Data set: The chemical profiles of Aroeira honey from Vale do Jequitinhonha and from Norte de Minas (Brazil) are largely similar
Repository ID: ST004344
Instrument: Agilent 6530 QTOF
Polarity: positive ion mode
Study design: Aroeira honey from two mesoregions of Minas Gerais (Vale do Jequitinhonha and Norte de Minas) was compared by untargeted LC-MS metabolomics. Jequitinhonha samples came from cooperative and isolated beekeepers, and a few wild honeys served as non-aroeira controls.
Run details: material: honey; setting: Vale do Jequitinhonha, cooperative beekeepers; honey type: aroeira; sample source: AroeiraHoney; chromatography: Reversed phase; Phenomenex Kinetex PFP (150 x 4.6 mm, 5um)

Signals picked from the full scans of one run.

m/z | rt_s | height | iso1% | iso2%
389.177 | 400 | 1.0e3 | - | -
321.140 | 401 | 2.2e3 | - | -
342.108 | 401 | 1.2e3 | - | -
140.956 | 401 | 1.2e3 | - | -
412.090 | 401 | 1.1e3 | - | -
178.124 | 401 | 1.0e3 | - | -
162.093 | 401 | 1.6e3 | - | -
303.115 | 402 | 1.8e3 | - | -
265.022 | 402 | 1.5e3 | - | -
401.192 | 402 | 1.3e3 | - | -
137.964 | 402 | 1.0e3 | - | -
144.102 | 402 | 1.0e3 | - | -
404.154 | 402 | 9.9e2 | - | -
219.078 | 403 | 2.3e3 | - | -
138.962 | 403 | 1.7e3 | - | -
201.067 | 403 | 2.5e3 | - | -
283.134 | 403 | 1.8e3 | - | -
136.077 | 403 | 1.1e3 | - | -
184.097 | 404 | 1.9e3 | - | -
121.029 | 404 | 1.7e3 | - | -
173.073 | 404 | 1.2e3 | - | -
202.107 | 404 | 2.4e3 | - | -
160.076 | 404 | 1.6e3 | - | -
258.067 | 404 | 1.1e3 | - | -
175.116 | 404 | 1.0e3 | - | -
162.131 | 405 | 1.3e3 | - | -
216.123 | 405 | 1.1e3 | - | -
122.967 | 405 | 1.0e3 | - | -
254.141 | 405 | 1.3e3 | - | -
170.996 | 405 | 1.2e3 | - | -
135.044 | 405 | 1.1e3 | - | -
140.957 | 405 | 1.1e3 | - | -
265.024 | 406 | 1.6e3 | - | -
414.267 | 406 | 1.4e3 | - | -
126.968 | 406 | 1.3e3 | - | -
107.070 | 406 | 1.2e3 | - | -
382.149 | 406 | 1.2e3 | - | -
141.957 | 406 | 1.1e3 | - | -
441.799 | 406 | 1.1e3 | - | -
311.078 | 407 | 1.3e3 | - | -
